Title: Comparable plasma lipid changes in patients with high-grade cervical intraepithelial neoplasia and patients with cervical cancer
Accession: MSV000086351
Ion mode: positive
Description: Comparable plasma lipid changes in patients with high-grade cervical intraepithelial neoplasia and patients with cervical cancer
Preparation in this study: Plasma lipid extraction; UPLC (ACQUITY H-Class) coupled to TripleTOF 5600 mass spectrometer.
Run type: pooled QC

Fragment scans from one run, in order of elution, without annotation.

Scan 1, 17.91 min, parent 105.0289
            ProductMz    Relative intensity
-------------------------------------------
             105.0299                   100
             105.0270                    56
              77.0375                     7
              61.0035                     3
              62.9791                     3
              62.9858                     3
              77.0449                     3
              88.0291                     3

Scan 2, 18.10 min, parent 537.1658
            ProductMz    Relative intensity
-------------------------------------------
             537.1600                   100
             537.1665                    95
             537.1730                    81
             282.0423                    19
             520.1283                    19
             520.1348                    19
             520.1444                    14
             221.0781                     9
             281.0489                     9
             297.0771                     9
             504.0972                     9
             520.1187                     9
             520.1605                     9
             535.4847                     5

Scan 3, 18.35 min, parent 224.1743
            ProductMz    Relative intensity
-------------------------------------------
             224.1730                   100
             224.1772                   100
             182.0850                    65
             182.1251                    65
             207.1518                    65
              79.0594                    32
              93.0702                    32
             111.0907                    32
             127.0765                    32
             138.9694                    32
             139.0893                    32
             141.1011                    32
             145.1221                    32
             149.0253                    32
             151.1075                    32
             165.0562                    32
             182.0259                    32
             182.1727                    32

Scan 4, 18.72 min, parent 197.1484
            ProductMz    Relative intensity
-------------------------------------------
             155.0827                   100
             152.9261                    65
             152.9313                    65
             155.0985                    65
             161.0994                    65
              57.0366                    32
              59.0722                    32
             113.0726                    32
             117.0706                    32

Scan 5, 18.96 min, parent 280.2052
            ProductMz    Relative intensity
-------------------------------------------
             150.0275                   100
             149.0220                    93
             150.0240                    81
             206.0837                    50
             206.0918                    38
             206.0979                    21
             205.0789                    19
             205.0870                    17

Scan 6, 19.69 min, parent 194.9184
            ProductMz    Relative intensity
-------------------------------------------
              89.0619                   100
              89.0579                    50
             133.0819                    50
             177.1128                    50

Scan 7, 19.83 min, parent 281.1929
            ProductMz    Relative intensity
-------------------------------------------
             151.0259                   100
             207.0889                   100
             281.1891                   100
             150.0257                    79
             151.0311                    71
             281.1962                    71
             149.0219                    50
             236.9280                    41
